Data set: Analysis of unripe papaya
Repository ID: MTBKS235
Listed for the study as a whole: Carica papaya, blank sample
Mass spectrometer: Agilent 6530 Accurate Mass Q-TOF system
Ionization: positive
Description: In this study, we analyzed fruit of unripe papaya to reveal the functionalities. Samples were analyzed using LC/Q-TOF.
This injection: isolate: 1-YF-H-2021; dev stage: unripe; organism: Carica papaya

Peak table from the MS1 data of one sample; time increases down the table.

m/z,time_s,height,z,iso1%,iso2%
158.001,1089,2.7e3,-,-,-
133.013,1089,1.2e3,-,-,-
182.980,1090,1.5e3,-,-,-
122.054,1090,3.0e3,-,-,-
182.977,1092,1.2e3,-,-,-
247.187,1093,1.2e3,-,-,-
127.040,1098,2.1e3,-,-,-
77.502,1098,1.2e3,-,-,-
380.105,1098,1.8e3,-,-,-
396.076,1098,1.3e3,-,-,-
321.095,1098,1.2e3,-,-,-
339.105,1099,1.6e3,-,-,-
182.979,1099,1.6e3,-,-,-
388.161,1099,1.3e3,-,-,-
109.944,1099,1.3e3,-,-,-
402.175,1099,2.9e3,-,-,-
339.184,1099,1.6e3,-,-,-
411.037,1100,1.3e3,-,-,-
231.050,1100,1.8e3,-,-,-
247.186,1100,1.5e3,-,-,-
175.977,1101,1.5e3,-,-,-
172.132,1101,1.2e3,-,-,-
244.179,1102,1.6e3,-,-,-
247.188,1102,1.2e3,-,-,-
239.185,1103,1.6e3,-,-,-
103.956,1104,1.2e3,-,-,-
175.976,1104,1.7e3,-,-,-
157.966,1104,1.3e3,-,-,-
239.183,1105,1.6e3,-,-,-
252.159,1105,1.5e3,-,-,-
246.173,1105,2.0e3,-,-,-
237.172,1106,3.1e3,2,39,-
182.979,1106,1.4e3,-,-,-
59.051,1107,1.2e3,-,-,-
489.331,1107,1.9e3,-,-,-
252.163,1107,1.7e3,-,-,-
244.180,1108,1.6e3,-,-,-
99.925,1109,1.2e3,-,-,-
151.041,1109,1.7e3,-,-,-
112.956,1110,1.3e3,-,-,-
124.963,1111,1.2e3,-,-,-
109.944,1111,1.5e3,-,-,-
272.211,1111,1.6e3,-,-,-
244.182,1112,1.7e3,-,-,-
128.952,1113,1.8e3,-,-,-
252.192,1114,2.0e3,-,-,-
244.182,1114,1.6e3,-,-,-
270.337,1114,2.6e3,-,-,-
182.977,1114,1.4e3,-,-,-
253.187,1114,3.0e3,2,36,-
133.013,1116,1.4e3,-,-,-
182.980,1118,1.6e3,-,-,-
262.190,1119,1.6e3,-,-,-
87.925,1119,1.4e3,-,-,-
237.171,1120,1.2e3,-,-,-
121.139,1121,1.7e3,-,-,-
182.980,1121,1.6e3,-,-,-
113.963,1121,1.4e3,-,-,-
252.190,1123,1.2e3,-,-,-
99.927,1124,1.4e3,-,-,-
370.277,1124,1.4e3,-,-,-
244.181,1125,1.2e3,-,-,-
231.051,1127,1.2e3,-,-,-
140.953,1128,2.3e3,-,-,-
122.054,1129,2.9e3,-,-,-
244.178,1129,1.3e3,-,-,-
182.981,1129,1.3e3,-,-,-
437.103,1130,2.1e3,-,-,-
432.148,1130,2.7e3,-,-,-
133.012,1130,1.4e3,-,-,-
207.086,1130,1.4e3,-,-,-
119.049,1131,1.7e3,-,-,-
131.930,1131,1.3e3,-,-,-
207.086,1132,1.3e3,-,-,-
240.195,1132,1.5e3,-,-,-
459.129,1133,1.2e3,-,-,-
421.071,1134,2.6e3,-,-,-
249.059,1134,2.1e3,-,-,-
273.184,1134,1.8e3,-,-,-
817.136,1134,2.7e3,-,-,-
785.199,1134,1.8e3,-,-,-
422.069,1134,1.2e3,-,-,-
175.976,1134,1.7e3,-,-,-
409.074,1134,1.4e3,-,-,-
145.049,1135,2.2e3,-,-,-
159.025,1135,1.9e3,-,-,-
116.050,1135,1.2e3,-,-,-
244.180,1135,3.1e3,-,-,-
251.183,1135,2.7e3,-,-,-
109.028,1135,2.3e3,-,-,-
107.051,1135,2.2e3,-,-,-
406.099,1135,1.6e3,-,-,-
818.139,1135,1.5e3,-,-,-
487.352,1135,2.0e3,-,-,-
383.114,1135,1.6e3,-,-,-
413.154,1136,2.0e3,-,-,-
477.057,1136,1.8e3,-,-,-
251.187,1136,2.1e3,-,-,-
254.694,1136,2.0e3,-,-,-
239.188,1136,1.5e3,-,-,-
924.014,1136,3.0e3,-,-,-
253.186,1137,1.8e3,-,-,-
238.682,1137,2.8e3,-,-,-
122.053,1137,2.8e3,-,-,-
182.978,1137,1.3e3,-,-,-
96.961,1137,1.2e3,-,-,-
59.050,1137,1.3e3,-,-,-
244.684,1138,1.2e3,-,-,-
251.184,1138,1.7e3,-,-,-
279.182,1138,1.6e3,-,-,-
109.101,1140,1.7e3,-,-,-
124.961,1140,1.2e3,-,-,-
158.001,1140,2.3e3,-,-,-
77.502,1141,1.3e3,-,-,-
119.049,1141,1.3e3,-,-,-
163.133,1141,1.2e3,-,-,-
254.696,1142,1.3e3,-,-,-
298.091,1142,1.5e3,-,-,-
157.999,1142,1.7e3,-,-,-
128.952,1142,1.7e3,-,-,-
207.085,1143,1.2e3,-,-,-
151.042,1144,1.3e3,-,-,-
113.963,1145,1.5e3,-,-,-
246.179,1146,1.4e3,-,-,-
207.082,1147,1.3e3,-,-,-
175.974,1147,1.2e3,-,-,-
246.175,1147,1.3e3,-,-,-
182.982,1148,1.3e3,-,-,-
131.930,1149,1.3e3,-,-,-
121.139,1150,1.9e3,-,-,-
140.953,1150,2.7e3,-,-,-
133.016,1151,1.3e3,-,-,-
99.926,1151,1.2e3,-,-,-
151.043,1152,1.7e3,-,-,-
195.067,1152,1.2e3,-,-,-
150.046,1153,2.4e3,-,-,-
924.015,1154,3.1e3,-,-,-
133.013,1155,1.3e3,-,-,-
182.978,1156,1.5e3,-,-,-
475.352,1158,2.3e3,-,-,-
96.961,1159,1.4e3,-,-,-
109.944,1160,1.3e3,-,-,-
87.926,1162,1.2e3,-,-,-
98.963,1163,1.2e3,-,-,-
393.115,1163,1.2e3,-,-,-
388.160,1163,3.1e3,-,-,-
133.013,1164,1.3e3,-,-,-
425.301,1168,1.4e3,-,-,-
182.980,1169,1.4e3,-,-,-
111.984,1171,1.4e3,-,-,-
151.043,1172,1.4e3,-,-,-
207.085,1175,1.2e3,-,-,-
154.967,1176,1.2e3,-,-,-
131.930,1177,1.4e3,-,-,-
113.965,1177,1.3e3,-,-,-
182.979,1177,1.6e3,-,-,-
99.925,1177,1.2e3,-,-,-
924.014,1178,2.9e3,-,-,-
109.944,1183,1.3e3,-,-,-
182.977,1183,1.2e3,-,-,-
182.980,1186,1.6e3,-,-,-
253.185,1186,2.2e3,-,-,-
128.952,1187,1.5e3,-,-,-
113.966,1189,1.3e3,-,-,-
113.963,1189,1.4e3,-,-,-
108.075,1190,1.5e3,-,-,-
59.050,1191,1.3e3,-,-,-
57.071,1191,1.3e3,-,-,-
111.984,1192,1.4e3,-,-,-
182.973,1195,1.3e3,-,-,-
124.963,1196,1.2e3,-,-,-
163.235,1197,1.3e3,-,-,-
182.981,1197,1.3e3,-,-,-
158.001,1200,2.1e3,-,-,-
128.952,1202,1.6e3,-,-,-
360.106,1203,1.8e3,-,-,-
182.977,1205,1.3e3,-,-,-
158.002,1206,1.8e3,-,-,-
252.177,1206,1.6e3,-,-,-
218.211,1206,2.5e3,-,-,-
182.980,1206,1.3e3,-,-,-
87.925,1207,1.4e3,-,-,-
175.976,1209,1.6e3,-,-,-
109.944,1209,1.2e3,-,-,-
309.227,1212,2.0e3,-,-,-
99.925,1212,1.2e3,-,-,-
182.979,1213,1.7e3,-,-,-
101.064,1215,1.2e3,-,-,-
182.978,1219,1.6e3,-,-,-
207.158,1220,2.8e3,-,-,-
175.975,1220,1.3e3,-,-,-
223.060,1221,1.2e3,-,-,-
694.140,1222,1.2e3,-,-,-
158.001,1224,2.3e3,-,-,-
59.051,1226,1.2e3,-,-,-
121.139,1228,1.7e3,-,-,-
475.353,1228,1.2e3,-,-,-
87.925,1229,1.8e3,-,-,-
175.977,1229,1.2e3,-,-,-
122.053,1230,3.0e3,-,-,-
